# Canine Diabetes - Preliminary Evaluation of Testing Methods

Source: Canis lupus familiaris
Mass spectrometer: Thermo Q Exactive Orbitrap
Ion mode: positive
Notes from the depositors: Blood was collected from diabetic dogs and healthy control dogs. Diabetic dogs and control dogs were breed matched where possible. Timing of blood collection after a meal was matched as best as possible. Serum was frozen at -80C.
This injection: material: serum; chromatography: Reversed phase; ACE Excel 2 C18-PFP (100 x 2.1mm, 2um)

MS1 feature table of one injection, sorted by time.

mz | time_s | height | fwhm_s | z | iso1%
133.0495 | 71 | 7.7e5 | 3 | - | -
119.0336 | 71 | 3.1e5 | 4 | - | -
260.1236 | 71 | 1.6e5 | 3 | - | -
160.0601 | 71 | 1.4e5 | 4 | - | -
133.5308 | 71 | 1.0e5 | 5 | - | -
157.1221 | 71 | 1.0e5 | 63 | - | -
157.0244 | 71 | 9.9e4 | 4 | - | -
112.0393 | 71 | 7.7e4 | 62 | - | -
155.0281 | 72 | 1.0e6 | 3 | - | -
140.0317 | 72 | 9.8e5 | 3 | - | -
76.0393 | 72 | 5.7e5 | 3 | - | -
131.0273 | 72 | 4.3e5 | 3 | - | -
100.0392 | 72 | 3.4e5 | 64 | - | -
173.0918 | 72 | 2.9e5 | 3 | - | -
170.0420 | 72 | 2.4e5 | 2 | - | -
132.0255 | 72 | 2.1e5 | 4 | - | -
121.0141 | 72 | 2.0e5 | 3 | - | -
142.0862 | 72 | 2.0e5 | 3 | - | -
121.0318 | 72 | 1.7e5 | 11 | - | -
106.5248 | 72 | 1.7e5 | 3 | - | -
220.9964 | 72 | 1.6e5 | 5 | - | -
142.9620 | 72 | 1.4e5 | 7 | - | -
195.0318 | 72 | 1.3e5 | 2 | - | -
123.0439 | 72 | 8.6e4 | 24 | - | -
108.0203 | 72 | 8.3e4 | 5 | - | -
110.0123 | 73 | 9.5e5 | 3 | - | -
255.1081 | 73 | 9.3e5 | 3 | - | -
152.0016 | 73 | 8.3e5 | 4 | - | -
315.0182 | 73 | 7.8e5 | 3 | - | -
153.0135 | 73 | 7.4e5 | 4 | - | -
203.1134 | 73 | 7.3e5 | 3 | - | -
176.0295 | 73 | 7.2e5 | 5 | - | -
115.5301 | 73 | 6.8e5 | 4 | - | -
146.9963 | 73 | 6.7e5 | 4 | - | -
119.5193 | 73 | 6.6e5 | 3 | - | -
128.9857 | 73 | 6.2e5 | 4 | - | -
165.0068 | 73 | 5.8e5 | 4 | - | -
219.0170 | 73 | 5.8e5 | 3 | - | -
190.9633 | 73 | 5.8e5 | 4 | - | -
112.5257 | 73 | 5.1e5 | 3 | - | -
187.1073 | 73 | 4.8e5 | 3 | - | -
216.0175 | 73 | 4.6e5 | 5 | - | -
205.1178 | 73 | 4.5e5 | 3 | - | -
265.0225 | 73 | 3.9e5 | 4 | - | -
98.9842 | 73 | 3.6e5 | 390 | - | -
201.0066 | 73 | 3.3e5 | 3 | - | -
237.0276 | 73 | 3.2e5 | 3 | - | -
124.0336 | 73 | 3.0e5 | 3 | - | -
177.0242 | 73 | 3.0e5 | 4 | - | -
85.5096 | 73 | 3.0e5 | 3 | - | -
225.0344 | 73 | 2.9e5 | 3 | - | -
242.9971 | 73 | 2.9e5 | 3 | - | -
176.0914 | 73 | 2.8e5 | 4 | - | -
104.0220 | 73 | 2.7e5 | 3 | - | -
110.9752 | 73 | 2.7e5 | 3 | - | -
174.0757 | 73 | 2.5e5 | 3 | - | -
159.0136 | 73 | 2.4e5 | 4 | - | -
185.9843 | 73 | 2.1e5 | 4 | - | -
126.5364 | 73 | 2.1e5 | 4 | - | -
181.0083 | 73 | 2.0e5 | 5 | - | -
97.9913 | 73 | 2.0e5 | 6 | - | -
251.0334 | 73 | 1.9e5 | 3 | - | -
92.0257 | 73 | 1.9e5 | 6 | - | -
171.0241 | 73 | 1.8e5 | 4 | - | -
116.5283 | 73 | 1.8e5 | 3 | - | -
162.0757 | 73 | 1.7e5 | 4 | - | -
275.0078 | 73 | 1.7e5 | 3 | - | -
194.0400 | 73 | 1.6e5 | 3 | - | -
244.9629 | 73 | 1.5e5 | 4 | - | -
91.0390 | 73 | 1.4e5 | 3 | - | -
85.0648 | 73 | 1.3e5 | 9 | - | -
231.9887 | 73 | 1.2e5 | 3 | - | -
83.0070 | 73 | 1.1e5 | 3 | - | -
212.9453 | 73 | 1.1e5 | 3 | - | -
178.9838 | 73 | 1.1e5 | 3 | - | -
211.0384 | 73 | 9.8e4 | 3 | - | -
151.0392 | 73 | 9.2e4 | 3 | - | -
124.0149 | 73 | 8.6e4 | 6 | - | -
101.0310 | 73 | 8.3e4 | 4 | - | -
163.0028 | 73 | 8.1e4 | 6 | - | -
200.0399 | 73 | 7.8e4 | 3 | - | -
244.9930 | 73 | 7.8e4 | 3 | - | -
142.9386 | 73 | 7.6e4 | 6 | - | -
226.9871 | 73 | 7.6e4 | 3 | - | -
90.0550 | 74 | 5.6e5 | 5 | - | -
179.0127 | 74 | 2.3e5 | 5 | - | -
151.0179 | 74 | 1.6e5 | 5 | - | -
149.9402 | 74 | 1.3e5 | 39 | - | -
174.0340 | 74 | 1.3e5 | 4 | - | -
107.0397 | 74 | 1.2e5 | 3 | - | -
140.9870 | 74 | 1.2e5 | 5 | - | -
202.0289 | 74 | 1.0e5 | 4 | - | -
131.0701 | 74 | 9.8e4 | 65 | - | -
207.9659 | 74 | 9.6e4 | 4 | - | -
207.0076 | 74 | 9.5e4 | 4 | - | -
128.9507 | 74 | 9.3e4 | 5 | - | -
161.0023 | 74 | 8.2e4 | 4 | - | -
121.0062 | 74 | 1.0e6 | 2 | - | -
141.5195 | 74 | 8.9e5 | 2 | - | -
132.1018 | 74 | 7.8e5 | 3 | - | -
157.0168 | 74 | 6.0e5 | 2 | - | -
134.1174 | 74 | 4.6e5 | 4 | - | -
134.0810 | 74 | 4.2e5 | 3 | - | -
256.0922 | 74 | 3.8e5 | 3 | - | -
170.9765 | 74 | 2.1e5 | 5 | - | -
230.9821 | 74 | 1.4e5 | 4 | - | -
188.9868 | 74 | 1.3e5 | 4 | - | -
102.0913 | 75 | 7.2e5 | 4 | - | -
124.0392 | 75 | 3.3e5 | 4 | - | -
244.1108 | 75 | 2.8e5 | 3 | - | -
222.0869 | 75 | 1.7e5 | 3 | - | -
84.0807 | 75 | 1.1e5 | 5 | - | -
160.0026 | 75 | 8.4e4 | 3 | - | -
88.0393 | 76 | 7.1e5 | 4 | - | -
97.5144 | 76 | 4.5e5 | 4 | - | -
202.0504 | 76 | 4.3e5 | 3 | - | -
126.5199 | 76 | 3.2e5 | 4 | - | -
157.0970 | 76 | 2.8e5 | 4 | - | -
111.0202 | 76 | 2.7e5 | 4 | - | -
84.9955 | 76 | 2.6e5 | 4 | - | -
159.0763 | 76 | 2.4e5 | 3 | - | -
141.0053 | 76 | 2.2e5 | 3 | - | -
87.0041 | 76 | 1.3e5 | 3 | - | -
108.5133 | 76 | 1.3e5 | 5 | - | -
112.0180 | 76 | 1.2e5 | 4 | - | -
115.5123 | 76 | 1.1e5 | 5 | - | -
119.5064 | 76 | 9.6e4 | 5 | - | -
115.9642 | 76 | 9.5e4 | 4 | - | -
108.5175 | 76 | 9.1e4 | 4 | - | -
156.0137 | 76 | 8.3e4 | 3 | - | -
118.0333 | 76 | 7.6e4 | 3 | - | -
161.4952 | 77 | 1.0e6 | 3 | - | -
152.5132 | 77 | 9.3e5 | 4 | - | -
109.0283 | 77 | 8.7e5 | 4 | - | -
144.0103 | 77 | 8.6e5 | 3 | - | -
125.0030 | 77 | 7.7e5 | 3 | - | -
135.5193 | 77 | 7.1e5 | 3 | - | -
117.5187 | 77 | 7.1e5 | 5 | - | -
135.5006 | 77 | 6.9e5 | 3 | - | -
155.0159 | 77 | 6.9e5 | 3 | 2 | 11
99.5122 | 77 | 6.8e5 | 4 | - | -
110.0201 | 77 | 6.3e5 | 4 | - | -
128.5249 | 77 | 6.2e5 | 5 | - | -
170.9966 | 77 | 6.1e5 | 3 | - | -
136.0426 | 77 | 5.9e5 | 5 | - | -
132.5019 | 77 | 5.9e5 | 3 | - | -
87.4982 | 77 | 5.3e5 | 4 | - | -
207.9980 | 77 | 5.1e5 | 3 | - | -
123.9928 | 77 | 4.3e5 | 3 | - | -
106.5069 | 77 | 4.3e5 | 5 | - | -
145.5043 | 77 | 3.9e5 | 3 | - | -
181.5070 | 77 | 3.7e5 | 3 | - | -
99.0139 | 77 | 3.6e5 | 4 | - | -
89.5067 | 77 | 3.6e5 | 4 | - | -
106.0108 | 77 | 3.5e5 | 5 | - | -
162.9901 | 77 | 3.4e5 | 3 | - | -
144.1017 | 77 | 3.3e5 | 4 | - | -
112.0427 | 77 | 3.2e5 | 4 | - | -
96.0155 | 77 | 2.8e5 | 4 | - | -
175.0013 | 77 | 2.7e5 | 3 | - | -
100.5100 | 77 | 2.7e5 | 4 | - | -
115.0120 | 77 | 2.6e5 | 4 | - | -
202.9960 | 77 | 2.5e5 | 3 | - | -
77.9986 | 77 | 2.3e5 | 3 | - | -
154.9898 | 77 | 2.2e5 | 4 | - | -
173.0056 | 77 | 2.1e5 | 3 | - | -
123.4967 | 77 | 2.1e5 | 3 | - | -
192.9643 | 77 | 2.0e5 | 4 | - | -
136.5177 | 77 | 1.8e5 | 3 | - | -
75.9902 | 77 | 1.7e5 | 4 | - | -
114.9871 | 77 | 1.7e5 | 3 | - | -
136.4993 | 77 | 1.6e5 | 3 | - | -
97.5016 | 77 | 1.5e5 | 4 | - | -
167.0371 | 77 | 1.5e5 | 3 | - | -
110.0266 | 77 | 1.5e5 | 4 | - | -
113.0268 | 77 | 1.4e5 | 5 | - | -
198.0172 | 77 | 1.4e5 | 3 | - | -
109.5289 | 77 | 1.4e5 | 3 | - | -
171.9830 | 77 | 1.3e5 | 3 | - | -
106.0070 | 77 | 1.2e5 | 4 | - | -
111.9683 | 77 | 1.1e5 | 4 | - | -
124.9912 | 77 | 1.0e5 | 3 | - | -
145.0080 | 77 | 1.0e5 | 3 | - | -
153.5110 | 77 | 9.2e4 | 3 | - | -
248.9402 | 77 | 8.5e4 | 3 | - | -
126.5141 | 77 | 8.5e4 | 3 | - | -
145.4922 | 77 | 8.4e4 | 4 | - | -
80.9479 | 77 | 8.1e4 | 4 | - | -
97.0055 | 77 | 8.0e4 | 4 | - | -
130.0498 | 77 | 7.3e5 | 4 | - | -
196.9789 | 77 | 6.8e5 | 5 | - | -
172.0601 | 77 | 6.1e5 | 3 | - | -
118.0149 | 77 | 5.8e5 | 5 | - | -
186.0983 | 77 | 4.3e5 | 3 | - | -
219.9946 | 77 | 2.4e5 | 4 | - | -
94.0012 | 77 | 1.6e5 | 5 | - | -
142.5201 | 77 | 1.5e5 | 3 | - | -
126.5240 | 77 | 7.9e4 | 5 | - | -
155.0813 | 78 | 7.4e5 | 3 | - | -
82.5371 | 78 | 1.5e5 | 12 | - | -
147.0270 | 78 | 1.5e5 | 4 | - | -
234.1442 | 78 | 1.4e5 | 3 | - | -
138.0222 | 78 | 1.0e5 | 3 | - | -
86.0601 | 79 | 6.8e5 | 7 | 1 | 4
259.0919 | 79 | 5.9e5 | 3 | - | -
219.1335 | 79 | 5.3e5 | 3 | - | -
84.0444 | 79 | 3.5e5 | 5 | - | -
120.5363 | 79 | 2.1e5 | 3 | - | -
127.0340 | 79 | 1.8e5 | 3 | - | -
145.0351 | 79 | 1.3e5 | 32 | - | -
183.9884 | 79 | 1.2e5 | 73 | - | -
102.0338 | 80 | 8.2e5 | 17 | - | -
194.0478 | 80 | 3.7e5 | 4 | - | -
148.0600 | 80 | 1.6e5 | 4 | - | -
151.0344 | 80 | 1.1e5 | 55 | - | -
108.0418 | 80 | 1.0e5 | 8 | - | -
139.0301 | 80 | 1.0e5 | 6 | - | -
117.0737 | 80 | 9.3e4 | 5 | - | -
139.5310 | 80 | 8.0e4 | 31 | - | -
139.0178 | 80 | 7.7e4 | 3 | - | -
111.0552 | 80 | 3.4e5 | 4 | - | -
138.0522 | 80 | 1.7e5 | 4 | - | -
162.9971 | 80 | 1.4e5 | 50 | - | -
140.0455 | 80 | 1.2e5 | 3 | - | -
102.5355 | 80 | 7.6e4 | 19 | - | -
205.0338 | 81 | 1.7e5 | 11 | - | -
240.0708 | 81 | 1.4e5 | 9 | - | -
247.0918 | 82 | 9.1e5 | 4 | 1 | 10
113.0345 | 82 | 7.4e5 | 4 | - | -
146.0446 | 82 | 6.1e5 | 4 | - | -
172.5416 | 82 | 3.6e5 | 4 | 2 | 15
177.0392 | 82 | 1.0e5 | 7 | - | -
269.0738 | 83 | 3.4e5 | 5 | - | -
129.0657 | 83 | 2.1e5 | 4 | - | -
100.0290 | 83 | 1.4e5 | 49 | - | -
198.0868 | 83 | 1.1e5 | 4 | - | -
116.5282 | 83 | 8.3e4 | 9 | - | -
234.0102 | 84 | 2.3e5 | 4 | 1 | 16
177.0864 | 84 | 1.0e5 | 4 | - | -
141.9778 | 84 | 8.4e4 | 33 | - | -
172.0402 | 85 | 6.7e5 | 4 | 1 | 8
170.0243 | 85 | 3.1e5 | 5 | - | -
160.1079 | 85 | 2.0e5 | 4 | - | -
188.0346 | 85 | 1.7e5 | 4 | - | -
74.0234 | 85 | 1.0e5 | 4 | - | -
152.0700 | 85 | 1.0e5 | 4 | - | -
185.0230 | 85 | 7.8e4 | 37 | - | -
146.5969 | 85 | 7.6e4 | 4 | - | -
132.1130 | 85 | 1.5e5 | 4 | - | -
123.0478 | 85 | 1.1e5 | 4 | - | -
174.0757 | 85 | 7.7e4 | 5 | - | -
209.0553 | 86 | 5.7e5 | 4 | 1 | 9
162.5283 | 86 | 2.9e5 | 4 | - | -
155.0448 | 86 | 2.4e5 | 4 | - | -
183.0418 | 86 | 2.4e5 | 4 | - | -
170.5146 | 86 | 2.3e5 | 4 | - | -
160.0256 | 86 | 2.1e5 | 3 | - | -
329.0285 | 86 | 1.9e5 | 4 | - | -
179.0448 | 86 | 1.5e5 | 4 | - | -
180.5390 | 86 | 1.0e5 | 3 | - | -
345.0007 | 86 | 9.8e4 | 4 | - | -
198.0250 | 86 | 8.6e4 | 3 | - | -
97.9684 | 86 | 8.2e4 | 76 | - | -
136.0617 | 87 | 3.4e5 | 4 | - | -
131.0450 | 87 | 3.1e5 | 4 | - | -
176.0551 | 87 | 1.8e5 | 4 | - | -
172.0348 | 87 | 1.6e5 | 3 | - | -
302.1089 | 87 | 8.6e4 | 4 | - | -
134.0447 | 87 | 8.3e4 | 11 | - | -
229.1178 | 88 | 4.0e5 | 5 | 1 | 10
174.0385 | 89 | 2.2e5 | 4 | - | -
156.0627 | 89 | 1.9e5 | 4 | - | -
124.0968 | 89 | 1.4e5 | 4 | - | -
107.0702 | 89 | 1.1e5 | 4 | - | -
212.1026 | 89 | 8.5e4 | 5 | - | -
129.0519 | 89 | 6.7e5 | 4 | - | -
150.0772 | 89 | 2.1e5 | 4 | - | -
176.1278 | 89 | 1.3e5 | 5 | - | -
90.9766 | 89 | 1.2e5 | 59 | - | -
202.1070 | 89 | 9.7e4 | 9 | - | -
121.0719 | 90 | 1.2e5 | 18 | - | -
171.0759 | 90 | 8.1e4 | 5 | - | -
193.0968 | 91 | 2.1e5 | 3 | - | -
131.0338 | 91 | 1.7e5 | 4 | - | -
159.0761 | 91 | 1.5e5 | 5 | - | -
285.1186 | 91 | 9.0e4 | 4 | - | -
154.0972 | 92 | 6.5e5 | 4 | - | -
137.0266 | 92 | 3.0e5 | 4 | - | -
223.9879 | 92 | 1.2e5 | 63 | - | -
181.0523 | 93 | 9.2e4 | 3 | - | -
101.5276 | 94 | 1.5e5 | 18 | - | -
157.0467 | 94 | 1.1e5 | 6 | - | -
131.0944 | 94 | 8.2e4 | 3 | - | -
112.0869 | 95 | 7.8e5 | 4 | 1 | 6
569.1805 | 95 | 4.3e5 | 4 | 1 | 24
70.0652 | 95 | 2.9e5 | 5 | - | -
247.1756 | 95 | 2.7e5 | 3 | - | -
111.0391 | 95 | 1.8e5 | 7 | - | -
143.0579 | 95 | 1.6e5 | 4 | - | -
403.1928 | 95 | 1.5e5 | 3 | - | -
116.5282 | 95 | 1.3e5 | 7 | - | -
139.0503 | 95 | 1.1e5 | 5 | - | -
186.0467 | 95 | 9.8e4 | 4 | - | -
83.0604 | 95 | 9.5e5 | 6 | - | -
124.0505 | 95 | 9.4e5 | 4 | - | -
124.0630 | 95 | 9.4e5 | 4 | 1 | 6
169.0604 | 95 | 9.3e5 | 5 | 1 | 8
358.0551 | 95 | 3.3e5 | 4 | 1 | 10
135.9453 | 95 | 2.5e5 | 267 | - | -
293.0763 | 95 | 2.4e5 | 4 | - | -
108.5363 | 95 | 1.5e5 | 5 | - | -
320.1080 | 95 | 1.5e5 | 5 | - | -
138.0549 | 95 | 1.4e5 | 4 | - | -
171.0399 | 95 | 1.4e5 | 4 | - | -
348.0688 | 95 | 1.4e5 | 4 | - | -
302.0973 | 95 | 1.2e5 | 4 | - | -
414.1624 | 95 | 1.1e5 | 4 | - | -
125.0706 | 95 | 1.0e5 | 4 | - | -
186.0756 | 95 | 9.3e4 | 5 | - | -
247.1183 | 95 | 9.2e4 | 2 | - | -
163.9400 | 95 | 9.0e4 | 75 | - | -
374.0263 | 95 | 8.9e4 | 3 | - | -
517.1883 | 96 | 6.3e5 | 4 | - | -
217.1291 | 96 | 2.1e5 | 4 | - | -
539.1707 | 96 | 1.7e5 | 4 | - | -
81.0443 | 96 | 1.4e5 | 4 | - | -
259.1283 | 96 | 1.1e5 | 5 | - | -
266.0740 | 97 | 2.0e5 | 4 | - | -
163.0476 | 97 | 1.9e5 | 4 | - | -
263.1711 | 97 | 8.0e4 | 3 | - | -
204.0974 | 97 | 8.6e4 | 5 | - | -
123.5177 | 98 | 1.1e5 | 5 | - | -
131.0338 | 99 | 3.6e5 | 5 | - | -
167.0925 | 99 | 3.5e5 | 4 | - | -
106.0413 | 99 | 1.2e5 | 3 | - | -
115.0465 | 99 | 1.2e5 | 4 | - | -
174.1121 | 99 | 1.0e5 | 6 | - | -
103.5386 | 99 | 9.5e4 | 3 | - | -
175.0274 | 99 | 8.8e4 | 3 | - | -
111.0916 | 100 | 4.8e5 | 4 | - | -
115.0390 | 100 | 3.3e5 | 96 | - | -
86.0965 | 100 | 2.0e5 | 5 | - | -
97.0284 | 101 | 4.7e5 | 11 | - | -
118.0499 | 101 | 3.2e5 | 5 | - | -
129.0547 | 101 | 2.3e5 | 42 | - | -
140.0313 | 101 | 8.9e4 | 7 | - | -
149.0814 | 101 | 8.3e4 | 5 | - | -
163.9648 | 101 | 8.1e4 | 54 | - | -
155.0812 | 102 | 3.3e5 | 4 | - | -
269.1238 | 102 | 2.1e5 | 4 | - | -
125.0319 | 103 | 1.5e5 | 4 | - | -
199.1048 | 103 | 7.7e4 | 4 | - | -
172.0399 | 104 | 5.7e5 | 5 | - | -
195.1158 | 104 | 2.5e5 | 6 | - | -
120.0655 | 104 | 2.4e5 | 5 | - | -
130.0337 | 104 | 1.7e5 | 4 | - | -
184.0577 | 104 | 1.4e5 | 4 | - | -
158.1284 | 104 | 9.5e4 | 3 | - | -
97.5337 | 104 | 8.0e4 | 12 | - | -
89.0710 | 105 | 1.3e5 | 5 | - | -
234.9463 | 106 | 9.0e4 | 27 | - | -
153.5465 | 107 | 1.6e5 | 4 | - | -
189.1229 | 107 | 8.4e4 | 5 | - | -
231.0834 | 108 | 3.4e5 | 3 | - | -
226.1281 | 108 | 2.4e5 | 4 | - | -
258.1078 | 108 | 2.1e5 | 4 | - | -
156.0653 | 108 | 1.1e5 | 5 | - | -
180.0863 | 108 | 1.1e5 | 50 | - | -
161.0248 | 108 | 8.9e4 | 6 | - | -
201.0867 | 108 | 7.7e4 | 4 | - | -
143.5390 | 108 | 6.8e5 | 4 | - | -
229.9741 | 108 | 6.1e5 | 5 | - | -
84.0444 | 108 | 6.0e5 | 5 | - | -
208.0634 | 108 | 6.0e5 | 5 | - | -
123.0259 | 108 | 5.9e5 | 5 | - | -
109.0285 | 108 | 5.6e5 | 5 | - | -
100.0231 | 108 | 5.5e5 | 5 | - | -
111.5311 | 108 | 5.3e5 | 5 | - | -
120.5363 | 108 | 4.6e5 | 5 | - | -
178.5415 | 108 | 4.1e5 | 3 | 2 | 16
232.0123 | 108 | 4.0e5 | 5 | - | -
190.0819 | 108 | 4.0e5 | 5 | - | -
214.0018 | 108 | 3.3e5 | 5 | - | -
146.0416 | 108 | 3.2e5 | 5 | - | -
271.0000 | 108 | 2.9e5 | 5 | - | -
114.0207 | 108 | 2.6e5 | 5 | - | -
125.5285 | 108 | 2.6e5 | 5 | - | -
135.0357 | 108 | 2.2e5 | 5 | - | -
230.0452 | 108 | 1.9e5 | 3 | - | -
189.0867 | 108 | 1.5e5 | 4 | - | -
131.0466 | 108 | 1.4e5 | 5 | - | -
169.5363 | 108 | 1.3e5 | 3 | - | -
253.1208 | 108 | 1.1e5 | 4 | - | -
255.0282 | 108 | 1.1e5 | 5 | - | -
227.9976 | 108 | 9.3e4 | 5 | - | -
343.0441 | 108 | 8.9e4 | 3 | - | -
175.1073 | 108 | 8.2e4 | 5 | - | -
252.9875 | 108 | 7.9e4 | 4 | - | -
283.9735 | 108 | 7.6e4 | 5 | - | -
91.0178 | 109 | 1.3e5 | 4 | - | -
